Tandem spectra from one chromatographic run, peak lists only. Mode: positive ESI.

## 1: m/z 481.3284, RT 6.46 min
* (481.3280,100)
* (104.1080,7)
* (463.8208,6)
* (239.1069,5)
* (131.0850,5)
* (115.9686,5)
* (479.3130,5)
* (314.8350,5)
* (216.8660,5)
* (419.1805,5)
* (161.0072,5)
* (351.1962,5)
* (383.1811,5)
* (189.1680,5)

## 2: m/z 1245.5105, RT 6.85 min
* (1245.5190,100)
* (155.0698,21)
* (711.2772,9)
* (345.1528,9)
* (156.0739,8)
* (453.1665,7)
* (712.2817,6)
* (797.3264,5)
* (540.2049,5)
* (413.1809,5)
* (367.1390,5)
* (625.2316,4)
* (816.3527,4)
* (242.1154,4)

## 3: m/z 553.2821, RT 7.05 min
* (553.2811,100)
* (551.3517,23)
* (509.2566,9)
* (525.2838,6)
* (453.2605,5)
* (535.2632,5)
* (519.3114,3)
* (416.7676,2)
* (183.0645,2)
* (324.9606,2)
* (525.2457,2)
* (107.0889,2)
* (199.1510,2)
* (125.0694,2)

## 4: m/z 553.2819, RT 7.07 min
* (553.2816,100)
* (551.3580,15)
* (509.2559,13)
* (525.2913,12)
* (144.0631,8)
* (535.2738,4)
* (437.2758,3)
* (481.2412,3)
* (418.2210,3)
* (526.2909,3)
* (173.1355,3)
* (187.1486,3)
* (525.3522,3)
* (510.2495,3)

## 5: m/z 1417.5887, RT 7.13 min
* (1417.5828,100)
* (155.0703,20)
* (241.1067,7)
* (259.1166,6)
* (969.3903,5)
* (345.1488,5)
* (1414.6366,4)
* (1413.6467,4)
* (539.2119,4)
* (346.1557,4)
* (711.2852,4)
* (479.3194,4)
* (797.3142,4)
* (883.3692,3)

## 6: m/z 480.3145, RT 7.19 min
* (480.3148,100)
* (181.1209,18)
* (258.1502,18)
* (110.0749,15)
* (184.1316,13)
* (419.2981,13)
* (182.0912,13)
* (185.9601,13)
* (172.0885,12)
* (218.1987,12)
* (229.1962,12)
* (168.0703,12)
* (257.2243,12)
* (205.1555,12)

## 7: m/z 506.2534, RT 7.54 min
* (105.0706,100)
* (249.1122,38)
* (119.0494,15)
* (467.3497,7)
* (465.3364,7)
* (121.0658,6)
* (106.0741,6)
* (111.0434,5)
* (129.0562,4)
* (250.1160,4)
* (143.0869,4)
* (229.0862,3)
* (83.0518,3)
* (93.0679,3)

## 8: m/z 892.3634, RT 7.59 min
* (892.3570,100)
* (625.2504,34)
* (281.1001,31)
* (367.1335,28)
* (539.2126,27)
* (453.1771,19)
* (385.1465,16)
* (557.2165,15)
* (711.2804,15)
* (155.0728,11)
* (797.3139,10)
* (241.1070,10)
* (299.1097,10)
* (471.1817,8)

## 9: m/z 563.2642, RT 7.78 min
* (563.2625,100)
* (423.3563,14)
* (504.2601,10)
* (145.0983,9)
* (203.1855,9)
* (354.1230,7)
* (241.2009,5)
* (123.1229,5)
* (131.0912,5)
* (257.2279,5)
* (498.3039,5)
* (386.2553,5)
* (319.1162,5)
* (135.1125,5)

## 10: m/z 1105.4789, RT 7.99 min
* (155.0697,100)
* (539.2166,25)
* (367.1362,24)
* (327.1414,19)
* (259.1154,19)
* (241.1046,18)
* (173.0837,16)
* (797.3245,16)
* (156.0757,14)
* (242.1122,13)
* (453.1822,12)
* (413.1821,11)
* (431.1967,11)
* (557.2188,10)

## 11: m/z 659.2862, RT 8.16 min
* (659.2903,100)
* (148.1264,8)
* (583.2544,7)
* (440.3369,6)
* (137.0488,6)
* (197.1157,5)
* (501.2211,5)
* (584.2703,5)
* (409.3818,5)
* (495.0710,5)
* (582.2413,5)
* (657.4155,4)
* (338.0337,4)
* (465.3309,4)

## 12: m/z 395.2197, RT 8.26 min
* (174.9887,100)
* (189.0052,66)
* (176.9862,34)
* (148.9617,33)
* (170.9953,26)
* (156.9789,26)
* (158.9944,25)
* (199.0252,23)
* (190.9994,22)
* (131.0012,20)
* (184.9866,20)
* (203.0197,19)
* (191.0214,17)
* (172.9895,17)

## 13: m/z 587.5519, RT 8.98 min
* (587.5491,100)
* (301.1548,25)
* (558.0181,12)
* (585.0624,6)
* (404.7515,6)
* (141.0729,6)
* (327.9467,6)
* (319.2546,5)
* (585.5474,5)
* (295.8568,5)
* (306.0796,5)
* (562.7450,5)
* (485.7835,5)
* (451.2230,5)

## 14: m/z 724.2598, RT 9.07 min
* (683.2310,100)
* (685.2306,40)
* (684.2379,28)
* (686.2311,11)
* (667.1975,7)
* (669.1925,2)
* (417.1060,2)
* (627.1736,2)

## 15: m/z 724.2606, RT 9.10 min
* (683.2337,100)
* (685.2339,46)
* (684.2338,38)
* (686.2323,16)
* (667.1992,6)
* (433.1204,3)
* (669.1936,3)
* (359.0482,3)
* (627.1714,2)
* (669.2440,2)
* (137.1342,2)
* (381.3240,2)
* (416.1072,2)
* (215.0124,2)

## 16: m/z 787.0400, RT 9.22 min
* (787.0381,100)
* (524.5049,25)
* (117.0919,13)
* (447.2928,11)
* (785.5325,11)
* (679.4518,11)
* (505.3301,9)
* (621.4227,8)
* (737.5087,8)
* (503.3180,6)
* (447.8557,6)
* (184.0735,6)
* (445.2893,6)
* (622.4386,6)

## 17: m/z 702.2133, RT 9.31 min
* (355.0700,100)
* (299.0606,66)
* (223.0640,52)
* (359.0264,46)
* (356.0703,35)
* (285.0073,34)
* (371.1029,29)
* (225.0422,29)
* (429.0882,28)
* (360.0296,25)
* (281.0494,23)
* (357.0683,19)
* (167.0576,17)
* (303.0240,16)

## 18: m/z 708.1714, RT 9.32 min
* (708.1678,100)
* (357.0716,16)
* (225.0660,14)
* (285.0129,12)
* (227.0396,10)
* (432.0787,9)
* (362.0291,9)
* (356.0840,9)
* (302.0661,8)
* (283.0534,8)
* (299.0636,7)
* (307.0183,6)
* (421.7536,6)
* (224.0627,6)

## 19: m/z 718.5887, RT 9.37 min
* (538.5180,100)
* (284.2937,59)
* (556.5317,52)
* (539.5232,50)
* (266.2824,33)
* (557.5302,22)
* (302.3068,18)
* (520.5045,16)
* (558.5413,16)
* (521.5089,15)
* (540.5200,12)
* (254.2452,11)
* (502.4933,9)
* (302.2075,8)

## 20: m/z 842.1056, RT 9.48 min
* (563.3773,100)
* (447.2937,73)
* (564.3831,62)
* (157.1212,44)
* (795.5469,43)
* (679.4625,39)
* (233.1707,39)
* (448.3060,39)
* (621.4205,38)
* (505.3367,37)
* (622.4222,36)
* (680.4593,34)
* (737.5034,32)
* (117.0898,32)

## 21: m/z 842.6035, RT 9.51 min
* (505.3329,100)
* (447.2939,85)
* (563.3749,60)
* (795.5412,57)
* (117.0904,55)
* (679.4575,52)
* (737.4960,52)
* (331.2048,45)
* (233.1745,40)
* (175.1324,31)
* (389.2469,29)
* (621.4476,28)
* (291.2140,25)
* (507.3436,25)

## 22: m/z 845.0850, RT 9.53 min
* (845.0845,100)
* (737.4938,12)
* (447.2907,11)
* (505.3413,11)
* (621.4189,11)
* (679.4523,9)
* (157.1227,9)
* (795.5440,9)
* (622.4211,8)
* (117.0925,8)
* (389.2520,7)
* (843.5530,7)
* (564.3763,6)
* (563.3716,6)

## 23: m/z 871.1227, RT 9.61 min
* (447.2982,100)
* (117.0927,94)
* (389.2475,73)
* (795.5355,66)
* (175.1339,64)
* (737.4923,63)
* (563.3748,59)
* (621.4156,51)
* (679.4709,50)
* (115.0754,45)
* (564.3940,43)
* (853.5934,43)
* (448.2906,38)
* (371.2395,34)

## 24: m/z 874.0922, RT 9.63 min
* (874.0995,100)
* (563.3738,22)
* (621.4221,16)
* (795.5457,15)
* (447.2874,12)
* (679.4567,11)
* (389.2502,8)
* (505.3424,8)
* (157.1196,8)
* (313.2021,8)
* (175.1331,8)
* (117.0899,8)
* (215.1666,7)
* (839.1634,7)

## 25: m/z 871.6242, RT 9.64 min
* (563.3807,100)
* (447.2935,95)
* (679.4568,77)
* (175.1345,72)
* (505.3373,67)
* (621.4198,61)
* (389.2538,55)
* (737.5042,49)
* (117.0901,49)
* (186.1241,41)
* (291.2125,38)
* (233.1772,35)
* (564.3786,34)
* (313.1988,34)

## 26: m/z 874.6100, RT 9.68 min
* (874.6076,100)
* (389.2563,30)
* (679.4587,29)
* (563.3807,28)
* (621.4260,24)
* (447.2901,22)
* (505.3311,20)
* (157.1185,19)
* (680.4562,15)
* (117.0886,14)
* (795.5521,13)
* (233.1776,12)
* (175.1328,11)
* (390.2589,11)

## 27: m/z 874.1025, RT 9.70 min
* (874.1001,100)
* (563.3738,33)
* (679.4513,25)
* (447.2909,25)
* (795.5399,23)
* (737.5016,22)
* (621.4150,17)
* (117.0911,13)
* (853.5894,13)
* (505.3461,13)
* (680.4663,11)
* (233.1816,11)
* (389.2570,9)
* (331.2072,7)

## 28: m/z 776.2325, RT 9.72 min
* (355.0700,100)
* (299.0609,77)
* (223.0636,35)
* (359.0274,35)
* (356.0702,33)
* (429.0915,26)
* (285.0084,22)
* (371.1031,21)
* (373.0841,19)
* (430.0928,18)
* (167.0564,17)
* (341.0186,13)
* (372.0982,12)
* (357.0691,11)

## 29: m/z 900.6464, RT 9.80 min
* (679.4640,100)
* (505.3354,85)
* (795.5450,82)
* (563.3762,74)
* (738.5013,71)
* (621.4078,71)
* (447.2960,66)
* (175.1340,63)
* (737.5023,60)
* (117.0921,58)
* (115.0749,57)
* (233.1731,50)
* (853.5862,37)
* (389.2659,36)

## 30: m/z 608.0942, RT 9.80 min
* (447.2922,100)
* (505.3328,55)
* (233.1723,38)
* (389.2573,31)
* (563.3688,28)
* (314.1989,27)
* (282.2842,27)
* (506.3353,25)
* (458.3029,25)
* (496.8437,24)
* (157.1235,22)
* (380.7608,20)
* (467.3118,20)
* (391.2573,20)

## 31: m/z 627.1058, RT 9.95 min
* (389.2522,100)
* (505.3338,80)
* (621.4164,75)
* (563.3795,59)
* (331.2116,56)
* (624.0267,54)
* (175.1342,47)
* (496.3284,44)
* (447.2954,41)
* (371.2357,40)
* (387.2437,38)
* (313.1957,36)
* (233.1726,35)
* (429.2815,32)

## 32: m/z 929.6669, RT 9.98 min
* (679.4592,100)
* (737.5047,84)
* (853.5795,83)
* (505.3288,71)
* (175.1326,66)
* (447.2897,60)
* (389.2490,52)
* (233.1741,47)
* (621.4163,40)
* (563.3785,39)
* (331.2130,33)
* (680.4692,31)
* (929.6591,31)
* (795.5353,29)

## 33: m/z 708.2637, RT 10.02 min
* (667.2367,100)
* (668.2402,43)
* (669.2343,40)
* (670.2404,13)
* (651.2059,11)
* (685.2399,10)
* (671.2213,6)
* (653.1924,5)
* (687.2495,5)
* (433.1156,4)
* (667.7307,4)
* (279.1159,3)
* (383.0946,2)
* (184.8891,2)

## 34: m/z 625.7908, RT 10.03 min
* (623.0334,100)
* (622.0272,42)
* (624.0362,21)
* (541.0105,13)
* (559.0187,8)
* (540.0006,6)
* (621.4205,6)
* (373.9737,5)
* (563.3786,4)
* (447.2845,4)
* (505.3210,4)
* (389.2571,3)
* (455.9796,3)
* (302.8326,3)

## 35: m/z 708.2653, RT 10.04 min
* (667.2386,100)
* (669.2333,69)
* (668.2393,34)
* (670.2401,21)
* (651.2093,13)
* (671.2205,12)
* (685.2490,10)
* (653.2072,8)
* (668.7518,7)
* (686.2549,7)
* (652.2305,5)
* (708.2573,5)
* (611.1875,5)
* (333.0678,5)

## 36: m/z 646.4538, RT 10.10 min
* (621.4202,100)
* (505.3346,100)
* (447.2923,91)
* (467.3132,72)
* (467.8093,60)
* (389.2523,53)
* (438.2810,51)
* (563.3683,48)
* (331.2097,41)
* (115.0742,40)
* (445.2750,36)
* (496.3309,35)
* (409.2753,28)
* (448.2927,27)

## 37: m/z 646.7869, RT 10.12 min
* (505.3322,100)
* (563.3762,87)
* (447.2990,79)
* (564.3813,61)
* (621.4180,48)
* (233.1724,47)
* (313.1993,44)
* (389.2523,44)
* (409.2621,43)
* (438.2801,39)
* (506.3445,38)
* (351.2215,36)
* (448.2959,33)
* (467.8125,28)

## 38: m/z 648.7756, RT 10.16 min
* (648.7739,100)
* (447.2920,33)
* (505.3405,32)
* (621.4134,31)
* (380.2466,19)
* (467.3108,18)
* (389.2655,16)
* (115.0759,15)
* (487.3255,14)
* (390.2565,13)
* (506.3425,13)
* (640.9238,13)
* (243.9939,12)
* (332.2112,12)

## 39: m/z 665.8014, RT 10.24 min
* (389.2507,100)
* (505.3300,71)
* (467.3153,57)
* (621.4043,54)
* (371.2404,48)
* (447.2887,47)
* (525.3474,45)
* (563.3759,45)
* (438.2814,42)
* (380.2443,40)
* (313.2005,34)
* (136.0603,31)
* (409.2708,31)
* (448.3000,30)

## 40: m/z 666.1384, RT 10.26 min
* (447.2936,100)
* (505.3341,96)
* (563.3757,70)
* (175.1325,55)
* (621.4174,44)
* (438.2841,43)
* (525.8542,43)
* (467.8017,43)
* (525.3548,41)
* (380.7410,37)
* (622.0309,33)
* (389.2585,31)
* (554.3705,29)
* (233.1754,27)

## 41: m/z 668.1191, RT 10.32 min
* (668.1199,100)
* (447.2986,55)
* (505.3305,34)
* (621.4168,33)
* (438.2845,29)
* (563.3782,26)
* (448.2937,24)
* (390.2583,21)
* (467.8024,21)
* (157.1241,21)
* (389.2478,21)
* (622.4269,19)
* (467.3085,17)
* (380.2436,16)

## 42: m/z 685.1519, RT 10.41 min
* (389.2478,100)
* (505.3414,95)
* (233.1830,75)
* (282.2738,67)
* (683.4401,62)
* (679.4661,61)
* (409.7701,49)
* (604.4056,46)
* (448.2878,44)
* (371.2355,42)
* (190.9009,40)
* (326.7803,40)
* (525.3459,40)
* (447.2975,39)

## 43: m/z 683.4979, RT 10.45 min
* (679.4619,100)
* (389.2470,78)
* (563.3748,63)
* (621.4202,60)
* (447.2897,46)
* (505.3345,42)
* (503.3155,40)
* (622.4263,40)
* (409.2663,37)
* (680.4598,36)
* (429.2784,34)
* (233.1728,32)
* (351.2272,31)
* (438.2809,29)

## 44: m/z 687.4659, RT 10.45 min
* (687.4677,100)
* (447.2950,29)
* (621.4139,25)
* (563.3845,25)
* (409.2693,24)
* (554.8783,22)
* (389.2527,20)
* (679.4600,20)
* (190.8997,18)
* (467.3180,18)
* (505.3309,16)
* (282.2727,15)
* (503.3103,15)
* (448.3042,14)

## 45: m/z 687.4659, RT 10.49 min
* (687.4696,100)
* (447.3008,28)
* (563.3857,18)
* (679.4670,18)
* (621.4114,17)
* (233.1755,17)
* (496.3345,16)
* (467.3117,15)
* (438.2822,15)
* (175.1338,14)
* (525.3422,14)
* (448.2874,13)
* (506.3429,13)
* (331.2142,12)

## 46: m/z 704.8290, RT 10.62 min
* (505.3369,100)
* (679.4615,100)
* (447.2941,89)
* (389.2490,82)
* (117.0947,73)
* (525.3507,72)
* (563.3748,71)
* (680.4580,62)
* (621.4156,58)
* (467.2981,53)
* (409.7652,46)
* (409.2574,42)
* (496.3238,42)
* (603.4054,42)

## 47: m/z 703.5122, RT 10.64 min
* (447.2957,100)
* (505.3354,85)
* (389.2491,69)
* (563.3766,59)
* (679.4575,53)
* (380.2462,51)
* (448.3022,48)
* (175.1306,47)
* (621.4200,44)
* (117.0903,44)
* (409.2690,43)
* (331.2092,32)
* (467.2991,30)
* (233.1753,29)

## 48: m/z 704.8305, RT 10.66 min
* (447.2947,100)
* (389.2520,82)
* (679.4575,75)
* (505.3382,66)
* (233.1741,52)
* (496.3277,52)
* (621.4202,46)
* (563.3820,43)
* (117.0942,43)
* (467.3105,39)
* (583.3885,38)
* (438.7859,37)
* (438.2890,33)
* (313.1988,33)

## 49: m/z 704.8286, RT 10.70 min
* (551.3275,100)
* (389.2527,91)
* (621.4191,83)
* (663.4526,81)
* (607.3948,74)
* (447.2924,73)
* (495.2632,66)
* (505.3332,61)
* (467.2950,47)
* (563.3765,44)
* (679.4728,43)
* (496.8313,37)
* (175.1354,36)
* (233.1775,33)

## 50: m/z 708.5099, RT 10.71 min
* (495.2661,100)
* (607.3920,97)
* (551.3289,92)
* (663.4523,51)
* (608.3995,40)
* (706.4796,38)
* (664.4536,36)
* (552.3325,34)
* (496.2684,32)
* (706.8144,29)
* (706.1480,27)
* (439.2057,22)
* (553.3363,10)
* (497.2702,7)

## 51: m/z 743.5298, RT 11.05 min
* (447.2926,100)
* (679.4548,97)
* (117.0916,67)
* (505.3305,67)
* (563.3766,62)
* (389.2466,60)
* (175.1334,58)
* (506.3398,49)
* (438.2790,49)
* (737.4869,47)
* (622.4218,46)
* (621.4127,46)
* (496.3278,44)
* (409.2607,41)

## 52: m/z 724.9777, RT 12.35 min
* (701.9613,100)
* (703.9592,41)
* (683.9481,15)
* (711.9623,13)
* (702.9620,13)
* (582.0212,12)
* (685.9448,8)
* (681.9631,8)
* (602.0218,5)
* (713.9613,5)
* (684.9575,5)
* (724.9783,5)
* (663.9390,4)
* (704.9578,4)

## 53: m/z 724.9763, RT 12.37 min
* (701.9608,100)
* (703.9586,38)
* (683.9517,18)
* (702.9666,15)
* (582.0190,14)
* (711.9550,13)
* (681.9644,11)
* (685.9534,8)
* (602.0348,8)
* (637.9480,6)
* (713.9468,5)
* (704.9565,4)
* (684.9584,4)
* (619.9390,3)

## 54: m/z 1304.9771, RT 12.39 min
* (701.9604,100)
* (703.9578,38)
* (1304.9685,21)
* (683.9514,16)
* (702.9586,15)
* (711.9561,10)
* (685.9492,6)
* (704.9643,6)
* (713.9556,5)
* (684.9466,3)
* (681.9634,3)
* (712.9555,3)
* (663.9617,3)
* (702.1080,3)

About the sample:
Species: Mus musculus
Mass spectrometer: impact
Study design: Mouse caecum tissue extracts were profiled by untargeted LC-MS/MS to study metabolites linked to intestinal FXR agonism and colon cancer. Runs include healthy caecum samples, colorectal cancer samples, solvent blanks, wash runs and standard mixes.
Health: healthy
Material: caecum tissue
Extract: methanol-water (1:1)
Method: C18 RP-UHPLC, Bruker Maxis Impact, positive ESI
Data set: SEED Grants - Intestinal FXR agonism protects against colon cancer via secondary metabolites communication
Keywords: SEED Grants, Mouse, GNPS, Metabolomics
MassIVE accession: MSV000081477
